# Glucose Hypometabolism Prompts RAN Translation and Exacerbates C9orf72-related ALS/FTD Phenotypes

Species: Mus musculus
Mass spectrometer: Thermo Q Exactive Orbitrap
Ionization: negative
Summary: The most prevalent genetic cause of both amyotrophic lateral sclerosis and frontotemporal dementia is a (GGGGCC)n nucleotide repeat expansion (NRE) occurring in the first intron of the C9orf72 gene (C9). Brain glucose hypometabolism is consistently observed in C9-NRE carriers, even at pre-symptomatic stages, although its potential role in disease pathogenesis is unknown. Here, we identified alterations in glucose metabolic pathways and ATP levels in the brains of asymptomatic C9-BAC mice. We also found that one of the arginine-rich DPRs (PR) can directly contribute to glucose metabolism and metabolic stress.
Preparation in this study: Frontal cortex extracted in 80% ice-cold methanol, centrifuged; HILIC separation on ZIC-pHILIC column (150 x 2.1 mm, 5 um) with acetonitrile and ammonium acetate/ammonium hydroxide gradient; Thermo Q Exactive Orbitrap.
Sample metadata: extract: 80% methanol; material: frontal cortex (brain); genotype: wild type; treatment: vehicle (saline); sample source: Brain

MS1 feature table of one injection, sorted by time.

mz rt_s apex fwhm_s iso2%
125.900 20 1.8e4 7 -
125.900 25 2.1e4 7 -
219.175 27 1.8e5 5 -
205.159 27 2.2e4 26 -
127.004 31 6.3e4 12 -
128.031 34 2.4e4 14 -
125.900 34 2.3e4 18 -
135.031 35 3.4e4 18 -
105.019 42 7.9e4 11 -
127.004 42 6.3e4 15 -
135.031 45 3.0e4 8 -
125.900 50 2.6e4 8 -
105.019 53 7.7e4 7 -
119.030 53 2.4e4 70 -
105.019 58 7.7e4 12 -
135.031 60 3.1e4 17 -
125.900 67 2.6e4 11 -
105.019 75 8.5e4 12 -
125.900 79 2.8e4 16 -
135.031 86 3.5e4 22 -
128.030 87 3.4e4 60 -
105.019 89 8.5e4 11 -
127.004 93 5.7e4 19 -
152.046 93 1.8e4 102 -
125.900 97 2.8e4 18 -
125.900 108 3.0e4 16 -
119.030 112 2.6e4 20 -
127.997 112 1.9e4 75 -
105.019 113 8.3e4 118 -
127.004 114 5.4e4 12 -
434.266 116 1.5e5 13 -
374.245 116 1.2e5 13 -
128.030 116 3.1e4 75 -
376.969 117 3.4e4 12 -
313.078 120 3.1e4 21 -
239.060 121 9.3e4 17 -
125.900 122 3.0e4 13 -
282.948 122 2.2e4 8 -
127.003 124 5.2e4 8 -
174.829 124 3.1e4 48 -
369.980 124 1.9e4 9 -
211.134 125 2.6e4 18 -
367.233 126 1.8e4 12 -
223.134 126 1.7e4 17 -
223.028 128 2.1e4 20 -
195.139 129 1.7e4 9 -
239.129 130 1.8e5 10 -
274.979 130 1.1e5 8 -
165.041 130 8.0e4 13 -
125.900 130 2.7e4 5 -
119.031 130 1.8e4 29 -
233.046 131 1.0e5 9 -
225.062 131 4.6e4 11 -
383.228 133 2.7e4 12 -
362.960 134 1.8e4 165 -
114.936 135 8.6e4 8 -
293.176 135 7.3e4 12 -
166.018 135 3.7e4 11 -
125.900 137 2.8e4 9 -
127.004 139 4.7e4 13 -
244.137 139 2.0e4 11 -
201.149 141 2.9e4 12 -
255.010 143 3.4e4 9 -
119.030 143 2.5e4 38 -
114.936 146 8.5e4 19 -
187.134 146 3.2e4 17 -
215.129 147 2.3e4 16 -
118.993 147 1.9e4 8 -
162.982 149 5.4e4 9 -
351.217 149 5.2e4 16 -
229.144 150 3.8e4 12 -
173.118 153 1.1e5 11 -
144.045 154 3.0e4 12 -
148.061 155 3.9e4 11 -
105.960 155 1.9e4 11 -
125.900 157 3.6e4 20 -
329.190 158 2.8e4 14 -
221.082 158 2.3e4 9 -
201.113 161 3.1e4 24 -
128.030 161 2.8e4 26 -
112.015 164 2.6e4 39 -
203.129 164 1.9e4 18 -
122.061 165 2.5e4 14 -
136.040 166 1.3e5 14 -
119.030 166 2.6e4 15 -
108.045 168 9.8e4 15 -
159.102 168 8.7e4 15 -
187.007 168 6.3e4 8 -
277.122 168 6.0e4 11 -
213.026 169 2.9e4 12 -
149.001 169 2.9e4 8 -
239.032 170 1.5e5 8 -
163.076 172 2.3e4 9 -
277.156 172 1.8e4 8 -
329.233 172 1.7e4 9 -
303.138 173 4.5e4 7 -
353.233 173 4.2e4 8 -
171.102 174 1.7e5 14 -
242.176 174 1.3e5 5 -
129.092 174 9.5e4 12 -
